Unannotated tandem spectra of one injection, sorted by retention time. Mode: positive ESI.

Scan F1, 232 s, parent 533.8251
* 133.1019 49.3
* 153.1257 59.2
* 177.1136 100.0
* 221.0793 49.3
* 225.1119 76.1
* 226.1460 66.2
* 227.9597 54.9
* 236.1059 49.3
* 244.1897 56.4
* 266.7758 64.8
* 291.1988 69.0
* 292.8137 50.7
* 295.6771 66.2
* 322.0887 73.3
* 345.0803 56.4
* 371.2182 50.7
* 398.2150 73.3
* 400.2185 54.9
* 424.2597 93.0
* 430.9163 63.4
* 443.8021 59.2
* 445.9885 59.2
* 447.0985 52.1
* 454.1941 56.4
* 461.2814 70.4
* 463.2577 49.3
* 479.2812 62.0
* 483.2794 46.5
* 493.2148 49.3
* 526.3264 66.2
* 527.9846 63.4
* 531.2833 56.4
* 531.6391 83.1
* 532.2816 45.1

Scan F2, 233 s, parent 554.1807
* 123.0437 63.6
* 140.0747 84.9
* 144.0800 80.3
* 147.0759 86.4
* 161.1330 60.6
* 270.0973 72.7
* 325.1774 57.6
* 331.1495 66.7
* 349.9015 86.4
* 357.2453 66.7
* 398.1671 54.5
* 419.7309 86.4
* 436.2603 60.6
* 445.1105 71.2
* 467.6614 51.5
* 474.4279 57.6
* 479.2678 72.7
* 494.0544 62.1
* 497.9848 53.0
* 501.9619 65.1
* 505.1721 56.1
* 533.3375 74.2
* 540.0068 72.7
* 541.3392 100.0
* 545.1278 71.2
* 547.3365 72.7
* 548.3327 80.3
* 548.6733 62.1
* 551.2762 54.5
* 552.3697 77.3

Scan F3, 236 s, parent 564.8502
* 132.0986 65.3
* 133.0856 75.0
* 133.9826 62.5
* 177.0556 68.1
* 179.0360 61.1
* 188.1043 80.6
* 199.1206 72.2
* 203.0734 55.6
* 214.9050 68.1
* 221.1440 63.9
* 224.0894 58.3
* 232.1303 52.8
* 235.0922 75.0
* 243.1477 100.0
* 254.1419 70.8
* 265.1667 55.6
* 266.1623 54.2
* 274.1708 69.5
* 334.1401 52.8
* 349.1768 58.3
* 385.1261 56.9
* 397.2472 86.1
* 417.1594 54.2
* 417.2244 52.8
* 425.2114 55.6
* 459.2970 66.7
* 504.8197 70.8
* 516.3013 79.2
* 531.9838 72.2
* 533.9772 77.8
* 536.0988 65.3
* 557.3392 55.6
* 561.3477 87.5
* 563.0037 76.4
* 563.1315 73.6
* 563.3450 83.4

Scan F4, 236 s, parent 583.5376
* 142.9267 36.4
* 177.1138 48.2
* 305.1395 39.1
* 326.2300 40.0
* 327.1182 37.3
* 333.1698 37.3
* 333.2061 45.5
* 358.8911 36.4
* 370.7358 38.2
* 384.2377 79.1
* 399.2443 41.8
* 456.8698 46.4
* 463.2368 45.5
* 463.2881 37.3
* 491.1672 36.4
* 500.1502 39.1
* 507.3037 39.1
* 525.2990 37.3
* 552.1891 36.4
* 556.0107 42.7
* 576.3430 51.8
* 577.0406 60.0
* 578.0925 52.7
* 581.3659 100.0
* 581.4041 34.5
* 581.6908 39.1
* 582.0216 47.3

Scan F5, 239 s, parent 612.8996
* 133.0263 63.5
* 133.0791 61.9
* 199.1094 69.8
* 210.1426 90.5
* 225.9069 85.7
* 249.1333 55.6
* 265.1697 95.2
* 271.1746 100.0
* 279.8731 63.5
* 287.1846 77.8
* 309.1984 79.3
* 342.0457 76.2
* 353.1026 61.9
* 360.8311 55.6
* 372.1239 81.0
* 406.7411 71.4
* 410.1227 58.7
* 423.8996 66.7
* 452.2673 68.3
* 460.0094 60.3
* 466.8623 65.1
* 476.3070 63.5
* 557.9312 55.6
* 569.1010 68.3
* 611.0400 68.3
* 611.3834 71.4

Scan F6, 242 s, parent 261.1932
* 94.1076 62.1
* 114.9326 68.9
* 138.0361 100.0
* 163.1448 74.1
* 172.9890 63.8
* 206.1013 65.5
* 219.0961 93.1
* 222.0628 10.3
* 245.1329 48.3
* 246.0060 65.5
* 253.1692 96.5
* 259.0916 55.2
* 259.1172 72.4
* 259.2005 72.4

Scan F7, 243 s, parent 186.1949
* 104.9204 11.6
* 112.8391 16.9
* 115.9609 15.7
* 116.9743 10.8
* 124.0368 12.5
* 127.0927 17.7
* 130.0667 16.1
* 138.9610 15.3
* 142.9600 19.7
* 143.0219 16.5
* 143.9633 18.1
* 145.1042 52.2
* 145.9298 13.3
* 146.1126 18.1
* 154.0060 7.6
* 154.0875 18.1
* 156.0621 4.0
* 163.1134 100.0
* 167.0150 14.1
* 169.0705 5.2
* 181.1239 13.3

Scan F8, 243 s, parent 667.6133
* 102.0686 52.6
* 130.8621 44.8
* 137.0631 41.4
* 177.1059 31.0
* 183.0704 31.0
* 185.1220 38.8
* 249.0830 37.1
* 254.1388 44.8
* 255.0848 31.0
* 320.8762 56.1
* 362.2270 54.3
* 369.7213 37.1
* 386.8239 31.0
* 414.9679 38.8
* 440.1427 58.6
* 441.2662 33.6
* 450.5426 31.9
* 453.4231 46.6
* 476.3722 56.9
* 486.5921 37.9
* 490.4664 36.2
* 491.2157 30.2
* 522.1223 52.6
* 545.8118 30.2
* 546.3651 30.2
* 573.9573 39.6
* 593.2691 30.2
* 609.3690 38.8
* 610.9416 30.2
* 612.4227 44.0
* 634.1934 30.2
* 654.2052 31.0
* 664.0768 32.8
* 665.2268 38.8
* 665.3378 37.1
* 666.0617 100.0

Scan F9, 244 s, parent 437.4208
* 178.0657 87.9
* 195.0650 100.0
* 208.0194 86.2
* 245.1236 65.5
* 275.1502 65.5
* 294.1092 68.9
* 315.1074 70.7
* 323.1826 51.7
* 349.9766 10.3
* 353.0054 41.4
* 363.2729 48.2
* 366.0502 56.9
* 376.9716 81.0
* 377.1764 58.6
* 390.9711 68.9
* 394.0891 77.6
* 398.0089 84.5
* 413.9877 37.9
* 426.2582 43.1
* 435.2454 81.0
* 435.3639 74.1
* 435.7043 43.1

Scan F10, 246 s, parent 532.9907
* 111.0435 41.8
* 117.0927 63.3
* 121.0591 38.8
* 132.9919 40.8
* 133.0919 58.2
* 155.0968 47.9
* 168.1043 52.1
* 177.1075 43.9
* 177.1376 50.0
* 199.1206 46.9
* 209.1314 38.8
* 212.1315 53.1
* 221.1387 35.7
* 243.1481 44.9
* 258.1508 45.9
* 261.1548 54.1
* 265.1667 100.0
* 271.1713 52.1
* 323.1218 40.8
* 338.8627 47.9
* 367.0443 47.9
* 384.1245 56.1
* 426.1431 43.9
* 441.2703 45.9
* 449.0530 41.8
* 465.4446 41.8
* 514.3500 46.9
* 522.6634 45.9
* 523.0500 52.1
* 527.0757 70.4
* 528.0811 44.9
* 531.1442 68.4
* 531.2717 36.7

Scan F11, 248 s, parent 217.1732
* 112.9935 78.6
* 115.0948 78.6
* 185.1409 100.0
* 194.0271 76.8
* 196.9479 76.8
* 213.8796 25.0
* 215.0567 51.8
* 215.0888 80.4
* 217.1743 67.9

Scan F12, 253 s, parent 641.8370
* 144.0851 69.6
* 146.0946 75.3
* 167.0716 65.2
* 182.0516 75.3
* 265.1662 73.9
* 298.1664 69.6
* 341.1999 87.0
* 353.2149 60.9
* 423.2527 63.8
* 429.2705 69.6
* 441.2747 63.8
* 460.0564 100.0
* 462.2782 68.1
* 474.1992 63.8
* 477.1522 81.2
* 554.1078 66.7
* 566.3563 66.7
* 584.2032 75.3
* 604.8737 65.2
* 605.3777 68.1
* 612.0980 84.1
* 619.8159 66.7
* 631.3358 69.6
* 637.6304 63.8
* 638.3845 95.7
* 638.9020 69.6
* 639.1083 60.9

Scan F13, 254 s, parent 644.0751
* 124.0812 37.4
* 133.0883 40.0
* 187.0028 37.4
* 190.1145 37.4
* 192.0810 43.5
* 193.0860 37.4
* 221.1388 41.7
* 225.0704 41.7
* 243.1558 42.6
* 278.1584 50.4
* 286.1489 37.4
* 301.8538 56.5
* 307.0995 40.0
* 321.2185 36.5
* 331.7079 46.1
* 384.1559 47.8
* 384.7411 37.4
* 428.7513 49.6
* 437.0635 43.5
* 517.3237 40.9
* 557.0200 40.9
* 568.0195 40.9
* 598.7336 46.9
* 627.3677 46.1
* 630.6361 49.6
* 632.8815 43.5
* 636.5255 47.8
* 639.1485 46.1
* 641.3837 100.0
* 641.6357 42.6
* 641.8776 39.1

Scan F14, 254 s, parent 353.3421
* 107.9665 75.0
* 123.0373 73.1
* 155.1043 46.2
* 257.1100 73.1
* 283.0844 55.8
* 293.0491 100.0
* 298.0428 100.0
* 313.0308 75.0
* 334.1694 51.9
* 335.1339 78.8
* 351.1316 65.4
* 351.1726 77.0
* 351.2158 71.2

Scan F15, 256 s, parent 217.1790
* 92.9052 23.7
* 136.9606 35.6
* 138.0151 44.1
* 155.9603 71.2
* 159.0088 76.3
* 159.1770 54.2
* 159.9711 64.4
* 161.0651 44.1
* 161.0954 33.9
* 163.0305 37.3
* 174.9914 67.8
* 177.0212 28.8
* 178.0657 54.2
* 186.9783 76.3
* 189.1063 72.9
* 195.1039 94.9
* 200.0032 100.0
* 209.0020 20.3
* 213.0541 69.5
* 215.0859 74.6
* 215.1414 57.6

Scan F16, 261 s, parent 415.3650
* 107.0505 50.0
* 107.0855 25.0
* 133.0286 52.6
* 177.1085 51.3
* 183.1188 52.6
* 191.0675 52.6
* 207.1393 54.0
* 210.0819 60.6
* 227.1286 100.0
* 231.0675 36.9
* 242.9820 80.3
* 247.9507 43.4
* 255.9975 68.5
* 267.0848 48.7
* 270.9780 47.4
* 296.2044 56.6
* 299.1772 59.2
* 306.1203 51.3
* 314.8883 35.5
* 338.1086 11.8
* 339.2327 61.9
* 355.2330 65.8
* 356.8961 47.4
* 359.1096 46.1
* 368.9564 44.7
* 377.3347 30.3
* 381.2560 57.9
* 391.1125 34.2
* 396.2444 38.2
* 398.2302 57.9
* 402.0638 25.0
* 413.1541 48.7
* 413.2675 46.1

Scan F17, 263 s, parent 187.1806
* 78.0668 44.9
* 85.8788 37.7
* 97.9699 43.9
* 106.9147 32.6
* 117.9770 28.6
* 127.0955 38.8
* 129.0702 46.9
* 139.1087 29.6
* 140.9806 41.8
* 142.1002 39.8
* 143.9609 36.7
* 145.1018 100.0
* 148.1203 53.0
* 149.0103 37.7
* 152.0027 50.0
* 153.0864 56.1
* 155.0621 45.9
* 155.9950 40.8
* 156.0870 11.2
* 158.0593 34.7
* 163.1141 68.4
* 174.0793 49.0
* 183.0192 31.6
* 185.1141 40.8

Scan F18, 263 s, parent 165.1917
* 96.0807 30.6
* 97.9718 25.9
* 106.0360 40.7
* 111.1193 84.3
* 112.0985 45.4
* 113.9641 28.7
* 121.1029 31.5
* 124.0124 40.7
* 125.9899 38.9
* 138.1281 100.0
* 139.1327 52.8
* 141.0703 50.9
* 147.0230 38.0
* 147.9726 38.0
* 155.0695 35.2
* 163.0711 42.6
* 163.1168 34.3

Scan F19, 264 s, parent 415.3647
* 127.0754 64.4
* 133.1021 54.2
* 159.0289 76.3
* 182.0704 59.3
* 189.1173 81.4
* 207.1366 44.1
* 227.1264 64.4
* 228.1313 54.2
* 264.9433 61.0
* 309.8005 45.7
* 323.1613 44.1
* 333.1554 52.5
* 335.0137 72.8
* 358.9968 100.0
* 367.1246 71.2
* 388.2849 57.6
* 389.2422 44.1
* 390.2948 71.2
* 397.2235 40.7
* 398.9941 45.7
* 401.1191 45.7
* 413.2655 86.4

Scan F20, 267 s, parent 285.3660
* 107.0505 96.6
* 119.9103 46.6
* 120.1370 24.1
* 131.1080 82.7
* 136.9303 84.5
* 143.1099 55.2
* 148.9909 94.8
* 167.1487 84.5
* 189.1227 75.9
* 201.0766 67.3
* 209.1630 75.9
* 209.1832 86.2
* 242.8890 50.0
* 243.2271 72.4
* 245.1329 56.9
* 246.0901 70.7
* 247.2463 63.8
* 250.1297 36.2
* 251.9075 100.0
* 256.9152 44.8
* 262.9810 94.8
* 263.0068 56.9
* 265.2541 70.7
* 266.2498 98.3
* 268.2013 56.9
* 271.1833 63.8
* 275.9725 53.5
* 276.1278 72.4
* 283.1478 55.2
* 283.1700 84.5

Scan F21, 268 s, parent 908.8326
* 102.0545 86.8
* 163.0762 68.0
* 165.1074 64.1
* 187.0680 75.5
* 225.1211 100.0
* 226.0504 52.8
* 293.1647 58.5
* 297.1091 64.1
* 307.1133 69.8
* 335.1482 94.3
* 343.0066 83.0
* 359.0230 75.5
* 367.1129 69.8
* 375.2314 56.6
* 410.7312 92.5
* 417.1309 84.9
* 515.2980 71.7
* 554.0747 73.6
* 556.3438 71.7
* 569.0961 75.5
* 571.4194 64.1
* 585.4009 58.5
* 590.8194 71.7
* 622.6620 68.0
* 633.2216 77.4
* 656.3747 54.7
* 751.8836 81.1
* 810.3885 84.9
* 821.0658 71.7
* 824.3464 60.4
* 843.4042 75.5
* 867.0322 69.8
* 874.1530 75.5
* 904.9675 58.5
* 905.8057 75.5
* 906.2788 83.0

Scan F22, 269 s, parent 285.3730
* 115.0777 90.7
* 125.0960 87.0
* 130.9987 81.5
* 151.0207 100.0
* 184.0759 61.1
* 198.0524 98.1
* 243.8792 88.9
* 244.8091 61.1
* 245.1205 79.6
* 252.0339 75.9
* 262.0269 42.6
* 263.1360 85.2
* 266.2531 42.6
* 269.0622 66.7

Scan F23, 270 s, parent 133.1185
* 97.9935 66.6
* 98.0763 58.8
* 103.0518 74.5
* 106.0668 70.6
* 107.0588 100.0
* 113.9687 92.1
* 115.9630 68.6
* 118.0518 96.0

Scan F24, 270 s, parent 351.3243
* 134.0172 43.3
* 232.9647 36.7
* 245.0862 61.7
* 255.7399 28.3
* 268.0352 71.7
* 293.2057 80.0
* 311.1186 76.7
* 311.1677 66.7
* 312.9391 63.4
* 319.1252 96.7
* 345.1547 100.0
* 349.1768 41.7

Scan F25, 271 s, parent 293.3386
* 132.1078 16.3
* 135.0094 50.0
* 142.1192 100.0
* 159.1192 20.4
* 160.1272 45.9
* 182.8739 16.3
* 202.9402 34.7
* 207.0278 18.4
* 215.7926 40.8
* 220.8607 33.7
* 233.1014 44.9
* 235.1044 28.6
* 236.0144 39.8
* 241.1866 37.7
* 251.0495 41.8
* 252.9793 38.8
* 258.8995 54.1
* 260.1747 32.6
* 273.2119 35.7
* 274.2170 36.7
* 277.2150 41.8
* 283.7710 23.5
* 284.0760 35.7
* 288.0299 39.8
* 289.1994 71.4
* 291.1142 23.5
* 291.1991 21.4

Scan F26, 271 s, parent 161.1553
* 90.0264 5.2
* 97.9679 27.8
* 101.9480 52.6
* 121.9759 100.0
* 127.0776 49.5
* 128.9392 50.5
* 143.9920 12.4
* 144.9844 31.9
* 146.0852 51.5
* 147.9001 8.2
* 149.9736 44.3

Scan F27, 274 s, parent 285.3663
* 193.9937 68.7
* 217.1035 62.5
* 224.0298 68.7
* 225.0285 54.7
* 226.0115 59.4
* 227.0116 71.9
* 240.2018 54.7
* 243.9692 60.9
* 248.2452 73.4
* 254.0911 18.7
* 266.0713 100.0
* 266.2466 92.2
* 267.1921 60.9
* 271.1810 15.6
* 277.8331 29.7
* 283.1511 54.7
* 283.1846 48.4

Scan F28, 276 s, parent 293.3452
* 97.9934 41.0
* 116.1515 15.0
* 160.1350 100.0
* 161.1357 82.0
* 191.9016 43.0
* 254.7130 26.0
* 257.0458 30.0
* 261.1354 34.0
* 285.1600 49.0
* 291.2294 38.0

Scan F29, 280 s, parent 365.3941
* 126.0524 33.6
* 132.9827 35.3
* 135.0001 33.6
* 157.1925 33.6
* 166.9455 28.6
* 200.1354 43.7
* 209.1544 26.9
* 214.0745 48.7
* 225.1121 40.3
* 226.8978 37.0
* 231.8484 37.8
* 240.2254 63.9
* 259.7067 5.0
* 259.9505 31.9
* 261.8047 21.0
* 262.2127 100.0
* 267.2734 34.4
* 280.2260 26.9
* 283.9686 20.2
* 299.7521 39.5
* 305.1673 43.7
* 305.2611 36.1
* 307.1272 44.5
* 307.2738 36.1
* 308.9814 36.1
* 310.1226 21.0
* 310.9430 10.1
* 319.1357 27.7
* 333.3513 26.1
* 338.0721 38.7
* 342.1633 27.7
* 351.7168 37.0

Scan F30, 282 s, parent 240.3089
* 128.9481 64.4
* 143.0812 64.4
* 151.0841 67.8
* 180.0462 67.8
* 191.1251 100.0
* 199.0782 89.8
* 212.9783 88.1

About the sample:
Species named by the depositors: Homo sapiens
MS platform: maXis
Preparation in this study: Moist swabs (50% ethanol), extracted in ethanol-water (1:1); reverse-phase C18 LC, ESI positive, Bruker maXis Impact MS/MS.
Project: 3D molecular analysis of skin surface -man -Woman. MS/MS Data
